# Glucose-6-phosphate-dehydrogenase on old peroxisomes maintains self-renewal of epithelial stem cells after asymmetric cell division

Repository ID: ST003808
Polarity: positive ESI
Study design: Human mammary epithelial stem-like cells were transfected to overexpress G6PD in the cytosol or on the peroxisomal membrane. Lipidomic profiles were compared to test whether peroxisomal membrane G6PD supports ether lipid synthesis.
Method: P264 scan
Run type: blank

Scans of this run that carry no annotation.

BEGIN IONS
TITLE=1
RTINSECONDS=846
885.4000 21
849.5000 21
762.1000 21
680.2000 21
644.3000 21
612.9000 21
611.4000 36
608.4000 21
552.2000 100
454.6000 21
END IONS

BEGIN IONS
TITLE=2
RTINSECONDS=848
932.4000 25
851.0000 37
814.5000 25
778.6000 25
660.8000 25
611.3000 33
589.0000 25
563.3000 25
552.2000 100
516.3000 31
END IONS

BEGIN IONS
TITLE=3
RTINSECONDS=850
948.9000 53
923.2000 53
833.2000 58
779.7000 52
682.2000 53
564.4000 52
552.9000 100
552.1000 83
528.5000 53
492.5000 53
END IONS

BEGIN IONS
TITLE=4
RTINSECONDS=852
878.1000 44
852.8000 45
806.3000 44
698.7000 44
662.8000 44
637.0000 44
626.9000 44
552.9000 100
552.4000 56
544.9000 44
END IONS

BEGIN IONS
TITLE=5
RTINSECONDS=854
879.1000 57
781.7000 58
699.8000 57
626.3000 72
602.2000 57
576.5000 57
566.5000 100
553.7000 61
552.8000 74
552.0000 100
END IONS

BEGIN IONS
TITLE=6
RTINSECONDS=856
926.2000 39
808.5000 38
793.0000 38
788.3000 38
782.8000 38
747.0000 38
553.5000 100
552.7000 52
541.9000 38
454.6000 38
END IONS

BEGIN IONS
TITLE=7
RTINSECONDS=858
922.1000 39
891.6000 39
840.1000 39
804.3000 39
742.6000 39
624.9000 39
588.9000 39
553.5000 100
527.4000 39
455.6000 39
END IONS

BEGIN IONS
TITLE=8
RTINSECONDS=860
897.5000 62
825.8000 63
765.8000 73
631.0000 63
612.1000 87
605.3000 62
595.2000 62
566.4000 100
553.0000 92
552.0000 83
END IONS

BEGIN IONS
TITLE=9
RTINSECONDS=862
939.6000 62
929.5000 61
903.7000 62
893.6000 61
854.4000 83
709.1000 61
552.8000 100
509.0000 61
489.6000 79
473.2000 62
END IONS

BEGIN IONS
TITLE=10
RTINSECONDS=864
940.7000 57
915.1000 57
879.2000 57
853.5000 57
817.7000 57
756.1000 57
628.9000 74
622.9000 57
595.6000 86
552.8000 100
END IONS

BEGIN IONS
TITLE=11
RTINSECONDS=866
931.5000 70
895.7000 70
870.0000 70
844.3000 70
808.5000 69
784.2000 100
711.1000 69
652.2000 100
626.3000 71
613.6000 70
END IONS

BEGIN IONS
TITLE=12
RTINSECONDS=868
886.3000 73
860.7000 73
824.9000 73
788.9000 73
691.6000 73
655.7000 74
619.8000 73
558.3000 73
552.8000 100
486.5000 73
END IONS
